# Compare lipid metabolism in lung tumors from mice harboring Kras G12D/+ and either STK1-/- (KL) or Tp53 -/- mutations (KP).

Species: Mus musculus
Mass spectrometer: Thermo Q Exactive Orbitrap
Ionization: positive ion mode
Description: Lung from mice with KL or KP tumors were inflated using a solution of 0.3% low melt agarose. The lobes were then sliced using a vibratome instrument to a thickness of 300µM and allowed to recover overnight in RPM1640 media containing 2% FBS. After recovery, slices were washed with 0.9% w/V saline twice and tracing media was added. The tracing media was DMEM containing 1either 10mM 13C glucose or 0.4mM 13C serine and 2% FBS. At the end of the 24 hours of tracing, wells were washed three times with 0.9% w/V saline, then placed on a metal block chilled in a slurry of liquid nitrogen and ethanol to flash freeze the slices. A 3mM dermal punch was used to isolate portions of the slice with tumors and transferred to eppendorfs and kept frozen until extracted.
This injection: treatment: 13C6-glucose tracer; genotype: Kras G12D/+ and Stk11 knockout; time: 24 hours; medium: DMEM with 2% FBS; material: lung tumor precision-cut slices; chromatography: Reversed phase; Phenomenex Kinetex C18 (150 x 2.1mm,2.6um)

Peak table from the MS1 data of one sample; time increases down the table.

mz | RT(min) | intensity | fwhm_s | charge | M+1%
595.562 | 12.94 | 1.0e6 | 6 | - | -
712.569 | 12.94 | 1.0e6 | 8 | - | -
614.514 | 12.94 | 9.2e5 | 5 | - | -
708.556 | 12.95 | 4.5e6 | 9 | 1 | 58
767.578 | 12.95 | 2.6e6 | 13 | - | -
782.597 | 12.95 | 2.3e6 | 5 | - | -
818.566 | 12.95 | 1.7e6 | 6 | - | -
560.524 | 12.95 | 1.6e6 | 5 | 1 | 55
827.722 | 12.95 | 1.3e6 | 7 | - | -
558.518 | 12.95 | 9.0e5 | 5 | - | -
829.729 | 12.95 | 8.9e5 | 6 | - | -
568.566 | 12.96 | 9.4e6 | 6 | 1 | 42
567.498 | 12.96 | 6.9e6 | 6 | 1 | 50
592.490 | 12.96 | 1.5e6 | 6 | - | -
1625.292 | 12.96 | 8.7e5 | 7 | 1 | 95
556.511 | 12.96 | 8.7e5 | 4 | - | -
589.480 | 12.97 | 5.7e6 | 5 | - | -
783.601 | 12.97 | 2.3e6 | 5 | 1 | 35
817.688 | 12.97 | 2.3e6 | 8 | - | -
825.647 | 12.97 | 1.9e6 | 6 | - | -
570.508 | 12.97 | 1.7e6 | 7 | 1 | 54
566.544 | 12.97 | 1.6e6 | 5 | - | -
597.568 | 12.97 | 1.3e6 | 5 | - | -
804.591 | 12.98 | 4.3e6 | 10 | - | -
777.620 | 12.98 | 2.4e6 | 7 | 1 | 30
562.531 | 12.98 | 1.9e6 | 6 | 1 | 58
821.588 | 12.98 | 1.1e6 | 6 | - | -
605.454 | 12.98 | 9.3e5 | 4 | - | -
785.581 | 12.99 | 1.2e6 | 11 | - | -
590.483 | 12.99 | 2.2e6 | 5 | 1 | 32
790.576 | 12.99 | 1.5e6 | 7 | 1 | 58
862.632 | 13.00 | 8.8e6 | 6 | 1 | 56
811.606 | 13.00 | 7.1e6 | 9 | - | -
972.734 | 13.00 | 6.9e6 | 5 | 1 | 69
760.621 | 13.00 | 3.7e6 | 8 | 1 | 62
1339.883 | 13.00 | 3.7e6 | 8 | 1 | 78
618.582 | 13.00 | 3.1e6 | 5 | 1 | 64
820.585 | 13.00 | 2.0e6 | 5 | - | -
759.714 | 13.00 | 1.8e6 | 9 | - | -
600.571 | 13.01 | 2.6e6 | 6 | - | -
826.632 | 13.01 | 2.3e6 | 7 | 1 | 55
679.470 | 13.01 | 1.8e6 | 5 | 1 | 37
601.574 | 13.01 | 1.7e6 | 4 | - | -
756.553 | 13.01 | 1.5e6 | 18 | 1 | 56
813.610 | 13.01 | 1.5e6 | 8 | - | -
954.723 | 13.01 | 1.1e6 | 5 | 1 | 46
885.764 | 13.01 | 9.2e5 | 15 | - | -
626.513 | 13.02 | 6.0e6 | 6 | 1 | 48
671.584 | 13.02 | 2.1e6 | 5 | 1 | 64
675.597 | 13.02 | 1.6e6 | 5 | - | -
667.570 | 13.02 | 1.4e6 | 5 | 1 | 52
775.595 | 13.03 | 1.8e6 | 7 | - | -
872.655 | 13.03 | 1.6e6 | 6 | 1 | 65
804.626 | 13.03 | 1.5e6 | 6 | - | -
621.485 | 13.04 | 5.8e6 | 5 | 1 | 42
666.505 | 13.04 | 5.2e6 | 6 | 1 | 46
581.493 | 13.04 | 2.8e6 | 5 | 1 | 38
703.574 | 13.04 | 1.5e6 | 14 | - | -
827.675 | 13.04 | 1.3e6 | 9 | - | -
590.514 | 13.04 | 1.2e6 | 5 | - | -
573.488 | 13.04 | 1.0e6 | 7 | - | -
637.459 | 13.04 | 9.9e5 | 5 | - | -
795.573 | 13.04 | 9.2e5 | 10 | - | -
819.648 | 13.05 | 7.8e6 | 11 | 1 | 43
836.615 | 13.05 | 4.8e6 | 13 | 1 | 51
669.577 | 13.05 | 1.7e6 | 5 | - | -
682.480 | 13.05 | 1.1e6 | 4 | - | -
914.664 | 13.06 | 2.0e6 | 6 | 1 | 63
828.679 | 13.06 | 1.1e6 | 9 | - | -
825.668 | 13.06 | 9.7e5 | 8 | - | -
846.601 | 13.06 | 2.1e6 | 6 | 1 | 61
813.547 | 13.06 | 1.4e6 | 27 | - | -
806.605 | 13.06 | 9.4e5 | 9 | - | -
840.575 | 13.07 | 1.2e6 | 26 | 1 | 55
1023.812 | 13.07 | 1.1e6 | 13 | 1 | 70
1020.801 | 13.07 | 1.1e6 | 10 | 1 | 67
888.648 | 13.08 | 5.4e6 | 5 | 1 | 50
915.812 | 13.08 | 4.3e6 | 21 | 1 | 67
821.653 | 13.08 | 2.8e6 | 12 | 1 | 44
857.711 | 13.08 | 2.0e6 | 9 | 1 | 78
791.563 | 13.08 | 1.7e6 | 26 | - | -
694.650 | 13.09 | 9.4e6 | 21 | 1 | 44
776.617 | 13.09 | 5.2e6 | 6 | - | -
758.222 | 13.09 | 3.6e6 | 5 | 1 | 64
643.530 | 13.09 | 2.2e6 | 5 | - | -
877.796 | 13.09 | 1.8e6 | 14 | 1 | 62
793.594 | 13.09 | 1.1e6 | 20 | - | -
531.462 | 13.09 | 9.9e5 | 26 | - | -
704.559 | 13.10 | 3.8e6 | 7 | - | -
830.684 | 13.10 | 1.6e6 | 17 | - | -
932.864 | 13.10 | 1.0e6 | 23 | - | -
742.574 | 13.10 | 1.0e6 | 15 | - | -
838.688 | 13.11 | 7.9e6 | 8 | 1 | 37
848.652 | 13.11 | 7.3e6 | 7 | 1 | 62
870.754 | 13.11 | 6.1e6 | 19 | 1 | 63
864.707 | 13.11 | 4.5e6 | 12 | 1 | 61
805.594 | 13.11 | 2.3e6 | 6 | - | -
836.543 | 13.11 | 2.0e6 | 26 | - | -
762.528 | 13.11 | 1.2e6 | 22 | - | -
962.817 | 13.11 | 9.9e5 | 19 | - | -
874.786 | 13.11 | 9.3e5 | 19 | - | -
640.603 | 13.11 | 8.8e5 | 6 | - | -
647.584 | 13.12 | 1.3e6 | 5 | - | -
917.819 | 13.12 | 1.0e6 | 23 | - | -
694.598 | 13.12 | 1.0e6 | 5 | - | -
761.220 | 13.12 | 8.7e5 | 4 | - | -
756.591 | 13.13 | 3.6e6 | 7 | 1 | 53
689.644 | 13.13 | 2.0e6 | 5 | - | -
655.470 | 13.13 | 1.8e6 | 5 | 1 | 45
649.590 | 13.13 | 9.3e5 | 5 | - | -
642.506 | 13.13 | 5.9e6 | 5 | 1 | 42
928.735 | 13.13 | 2.4e6 | 13 | - | -
592.530 | 13.13 | 2.2e6 | 6 | 1 | 55
572.525 | 13.13 | 1.8e6 | 6 | - | -
705.563 | 13.13 | 1.6e6 | 6 | - | -
886.630 | 13.13 | 1.4e6 | 6 | - | -
846.621 | 13.13 | 1.3e6 | 21 | - | -
658.480 | 13.13 | 9.2e5 | 3 | - | -
799.642 | 13.14 | 6.1e6 | 12 | 1 | 25
537.488 | 13.14 | 4.5e6 | 5 | - | -
790.559 | 13.14 | 3.1e6 | 92 | - | -
925.726 | 13.14 | 2.5e6 | 14 | 1 | 71
540.498 | 13.14 | 1.7e6 | 5 | 1 | 33
705.485 | 13.14 | 9.3e5 | 5 | - | -
1048.758 | 13.14 | 8.6e5 | 9 | 1 | 75
689.511 | 13.15 | 7.0e6 | 5 | 1 | 51
642.545 | 13.15 | 5.6e6 | 6 | 1 | 49
666.580 | 13.15 | 3.2e6 | 5 | 1 | 46
670.540 | 13.15 | 2.8e6 | 6 | 1 | 53
692.521 | 13.15 | 2.6e6 | 5 | 1 | 34
780.626 | 13.15 | 2.2e6 | 5 | 1 | 51
872.637 | 13.15 | 1.6e6 | 20 | - | -
619.570 | 13.15 | 1.3e6 | 6 | - | -
629.605 | 13.15 | 1.2e6 | 7 | - | -
690.648 | 13.15 | 1.0e6 | 3 | - | -
739.587 | 13.15 | 1.0e6 | 16 | - | -
878.684 | 13.15 | 9.7e5 | 5 | - | -
596.524 | 13.16 | 4.7e6 | 6 | 1 | 42
649.519 | 13.16 | 4.0e6 | 5 | 1 | 45
623.584 | 13.16 | 3.1e6 | 5 | 1 | 58
929.739 | 13.16 | 1.6e6 | 14 | - | -
592.560 | 13.16 | 1.5e6 | 6 | - | -
533.493 | 13.16 | 9.7e5 | 6 | - | -
667.529 | 13.17 | 9.4e6 | 5 | 1 | 46
618.506 | 13.17 | 8.8e6 | 5 | 1 | 32
631.470 | 13.17 | 2.8e6 | 5 | 1 | 47
621.577 | 13.17 | 2.3e6 | 5 | 1 | 53
588.547 | 13.17 | 1.9e6 | 5 | - | -
538.491 | 13.17 | 1.8e6 | 6 | - | -
1003.843 | 13.17 | 1.6e6 | 21 | 1 | 64
586.540 | 13.17 | 1.5e6 | 5 | - | -
634.481 | 13.17 | 1.3e6 | 4 | - | -
652.528 | 13.17 | 1.2e6 | 5 | - | -
620.573 | 13.17 | 1.0e6 | 5 | - | -
981.850 | 13.17 | 9.4e5 | 22 | - | -
706.574 | 13.17 | 9.1e5 | 5 | - | -
710.572 | 13.18 | 5.0e6 | 13 | 1 | 49
625.591 | 13.18 | 3.5e6 | 6 | - | -
590.553 | 13.18 | 2.3e6 | 5 | 1 | 45
810.637 | 13.18 | 1.1e6 | 17 | - | -
843.658 | 13.19 | 4.7e6 | 10 | 1 | 65
829.680 | 13.19 | 2.5e6 | 12 | - | -
775.712 | 13.20 | 4.2e6 | 6 | 1 | 44
750.628 | 13.20 | 4.0e6 | 8 | - | -
1122.774 | 13.20 | 3.3e6 | 6 | 1 | 72
769.692 | 13.20 | 2.5e6 | 7 | 1 | 64
827.731 | 13.20 | 2.5e6 | 6 | 1 | 33
1000.834 | 13.20 | 2.1e6 | 21 | - | -
752.635 | 13.20 | 1.9e6 | 6 | 1 | 66
772.701 | 13.20 | 1.8e6 | 7 | - | -
805.643 | 13.20 | 1.6e6 | 8 | - | -
837.547 | 13.20 | 1.1e6 | 26 | - | -
780.553 | 13.20 | 8.9e5 | 2 | - | -
957.866 | 13.20 | 8.8e5 | 20 | - | -
765.679 | 13.20 | 3.3e6 | 9 | 1 | 52
978.836 | 13.20 | 1.4e6 | 24 | - | -
821.711 | 13.20 | 1.0e6 | 7 | - | -
802.632 | 13.21 | 8.9e6 | 8 | 1 | 54
817.697 | 13.21 | 7.1e6 | 7 | 1 | 51
773.705 | 13.21 | 3.5e6 | 6 | 1 | 52
761.666 | 13.21 | 3.1e6 | 6 | 1 | 49
836.669 | 13.21 | 2.6e6 | 6 | - | -
779.725 | 13.21 | 1.5e6 | 7 | - | -
872.616 | 13.21 | 1.5e6 | 6 | 1 | 69
831.744 | 13.21 | 1.1e6 | 5 | - | -
826.727 | 13.21 | 1.0e6 | 5 | - | -
781.731 | 13.21 | 9.0e5 | 3 | - | -
751.631 | 13.22 | 3.7e6 | 7 | - | -
764.676 | 13.22 | 3.3e6 | 10 | - | -
771.699 | 13.22 | 3.1e6 | 7 | - | -
759.658 | 13.22 | 2.0e6 | 8 | 1 | 60
757.652 | 13.22 | 1.0e6 | 5 | - | -
784.606 | 13.23 | 9.1e5 | 8 | - | -
852.648 | 13.24 | 1.1e6 | 14 | 1 | 48
960.735 | 13.24 | 9.4e5 | 4 | - | -
1510.159 | 13.24 | 8.7e5 | 4 | 1 | 122
646.540 | 13.25 | 7.6e6 | 5 | 1 | 40
914.664 | 13.25 | 3.8e6 | 7 | 1 | 64
859.726 | 13.25 | 3.2e6 | 5 | 1 | 51
668.521 | 13.25 | 2.5e6 | 5 | 1 | 47
